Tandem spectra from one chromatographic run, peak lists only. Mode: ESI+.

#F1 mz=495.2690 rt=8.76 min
105.0730 500
133.0796 514
166.1242 646
189.0502 353
198.0514 485
201.1666 426
204.1479 999
235.0583 470
247.0588 382
251.1206 573
257.0007 411
269.0990 411
273.0904 353
275.0939 500
286.1450 353
289.1824 367
297.1022 588
319.0640 603
319.1753 603
329.1620 720
329.2123 411
331.0570 353
332.2661 485
335.0989 426
354.2225 485
368.1331 632
376.7499 426
383.1765 514
386.2511 705
395.1408 397
400.9915 808
431.7128 603
432.8407 367
438.1074 411
463.2554 852
479.2713 367

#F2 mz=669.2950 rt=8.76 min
98.1051 158
105.0630 147
105.0698 201
121.0697 165
133.0887 308
144.0789 379
154.1017 184
166.0921 169
187.1178 135
188.1172 113
210.1170 150
221.1615 139
226.1152 173
234.1213 229
248.1414 309
256.1468 173
269.1492 188
270.1449 147
359.1148 158
370.2447 120
373.0729 128
398.1089 131
419.2252 353
446.2193 135
467.1401 162
489.3418 999
490.3419 488
493.2651 135
535.2848 131
571.3348 313
571.3555 351
572.3557 267
588.3605 116
628.9673 116
636.1390 267
669.3029 927

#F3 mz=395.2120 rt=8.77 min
80.9465 247
91.0620 536
109.0646 227
121.1035 299
132.0791 237
148.1141 247
149.0283 237
153.0847 247
175.1494 371
181.1236 340
185.0154 247
211.1060 247
229.1299 989
229.1563 237
238.1725 268
248.1371 247
257.1203 412
262.1489 721
267.1512 227
270.0959 433
271.1665 247
294.2105 319
301.1674 247
303.2253 288
307.2032 278
314.0777 319
319.1672 227
335.2576 649
350.1268 257
354.1376 443
354.2114 237
355.1360 999
355.2126 402
378.2797 361
378.3326 237
395.2101 257

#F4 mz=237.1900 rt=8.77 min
67.0540 263
67.0588 141
69.0696 223
81.0697 186
83.0884 109
84.0855 109
93.0739 100
95.0884 145
97.0692 123
97.1030 259
103.0545 109
104.0588 100
105.0702 100
107.0877 568
109.0974 91
111.0799 104
112.0254 109
113.0977 109
123.1078 173
124.1112 95
126.0417 304
129.0729 100
134.0942 118
143.0904 177
156.1500 145
156.9845 136
163.1031 168
180.1406 127
185.0982 118
187.1044 173
194.0975 223
196.0996 127
208.0942 212
208.1107 999
222.0581 245
223.1398 413

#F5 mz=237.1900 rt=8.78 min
53.0396 319
79.0536 670
81.0718 351
84.0878 330
92.9731 255
93.0697 308
93.0747 276
95.0863 999
97.0749 255
109.0996 404
113.9443 340
121.1045 659
126.0454 812
130.0796 500
131.0843 255
165.0782 351
166.0817 383
167.0944 319
172.0889 276
177.0187 276
180.1511 765
181.1143 319
187.1177 850
195.1026 723
207.0820 340
207.1040 691
208.1030 255
208.1131 628
208.1220 525
210.0687 287
221.0983 266
222.1399 276
223.1031 383
223.1290 267
223.1382 386
223.1474 474

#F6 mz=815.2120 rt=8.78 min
101.0692 18
147.1104 23
171.0102 16
201.1319 13
207.0671 14
207.1009 20
229.0477 46
230.0511 14
253.1594 14
265.1045 25
298.0673 15
355.0981 33
355.1773 21
419.9731 25
473.1975 20
495.1767 14
533.2059 18
562.3246 23
592.1558 18
608.2274 51
609.2556 24
659.2058 13
665.0045 26
703.7454 38
722.1873 25
729.2416 13
744.6503 14
771.3964 14
784.2321 21
787.3471 14
793.9323 16
798.4002 21
799.3580 16
807.8747 14
808.4427 14
815.2171 999

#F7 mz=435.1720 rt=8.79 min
81.0725 171
83.0486 158
91.0528 191
95.0872 164
100.1123 178
147.0711 237
149.1310 210
173.0954 243
183.1236 171
203.0795 158
204.0469 171
222.0704 184
222.0926 400
226.1608 559
227.1771 519
228.1791 296
239.2346 749
267.0036 204
295.2265 197
302.1161 158
311.1004 171
317.7282 204
335.1949 164
341.3192 184
349.0901 164
353.1342 999
353.2619 230
359.2281 158
377.2352 454
377.2738 276
379.4268 151
390.2978 184
395.2380 476
407.1756 250
417.3307 158
418.1937 197

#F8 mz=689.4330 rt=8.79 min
155.0695 480
175.0991 538
177.0839 595
177.1104 500
207.0641 918
325.1522 538
328.2018 634
342.1663 538
344.1336 711
367.2166 999
371.2282 480
412.1025 518
424.1389 480
429.2388 691
463.2737 557
520.3329 480
545.0943 845
546.3398 903
564.8026 480
572.4731 691
581.3046 653
582.3062 634
592.4797 480
609.3488 576
618.4141 480
641.5377 500
644.2816 480
646.2609 480
647.3055 826
648.3058 634
648.3421 922
654.2742 615
672.3364 999
673.3503 576
680.8120 653
681.7573 653

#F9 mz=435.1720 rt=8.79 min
85.0686 321
98.0929 208
123.0826 226
133.0466 200
147.1181 217
169.0110 217
169.0972 217
187.1113 208
211.0925 200
213.1650 208
227.1969 999
229.0589 287
234.1626 252
239.2368 382
243.1410 356
250.8869 235
255.0769 460
264.2018 478
274.2919 208
275.2025 261
294.1368 208
296.0603 217
322.1377 217
323.1388 217
339.2937 243
351.0760 304
353.0909 226
372.0858 226
375.2654 208
389.1835 373
392.2060 217
395.1894 356
417.1852 208
417.3403 434
427.1379 261
435.1754 479

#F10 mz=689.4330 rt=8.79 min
131.0776 73
133.0849 65
189.1116 65
343.1223 121
343.1339 237
349.1912 133
353.3802 40
369.1159 42
401.2247 42
403.1751 43
411.2192 59
423.2198 69
424.2325 40
445.1575 77
453.0990 40
457.0037 48
468.2614 45
481.1791 51
549.4819 71
557.8553 45
566.0686 45
584.6251 56
585.2676 40
591.3449 56
609.0222 40
610.3641 43
628.3425 43
648.2872 86
648.3126 74
677.6850 45
689.4242 999

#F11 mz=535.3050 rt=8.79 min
111.0799 414
113.0679 507
153.0559 694
179.0389 347
183.1055 401
191.1478 534
195.1280 454
202.0617 360
204.0577 454
237.0312 374
247.0612 507
249.1059 521
259.0557 360
272.0874 454
285.1635 548
291.1478 614
316.2002 360
320.1932 507
354.3135 414
369.1732 999
369.1921 427
370.2029 422
371.1365 521
374.1790 548
381.1843 427
404.2823 668
423.2305 801
434.7057 401
454.1651 627
454.3331 441
490.2381 481
490.3470 641
503.2730 374
507.1942 454
507.3895 561
518.3594 654

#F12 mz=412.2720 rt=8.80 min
83.0885 56
100.1132 165
114.0952 38
115.0399 50
121.1017 23
149.0231 31
163.1480 63
180.1715 55
180.1809 42
181.1588 39
198.1844 47
280.2638 999
281.2609 76
281.2757 64
294.2204 22
297.0431 50
298.2719 86
299.2839 39

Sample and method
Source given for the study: cover crops
Preparation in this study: Root exudates analyzed by UPLC coupled to Xevo G2-XS Q-TOF mass spectrometer in fast DDA mode.
Sample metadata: material: root exudate
Project: CoverCrop RootExudates LCMS/MS DDA
Keywords: cover crops
Accession: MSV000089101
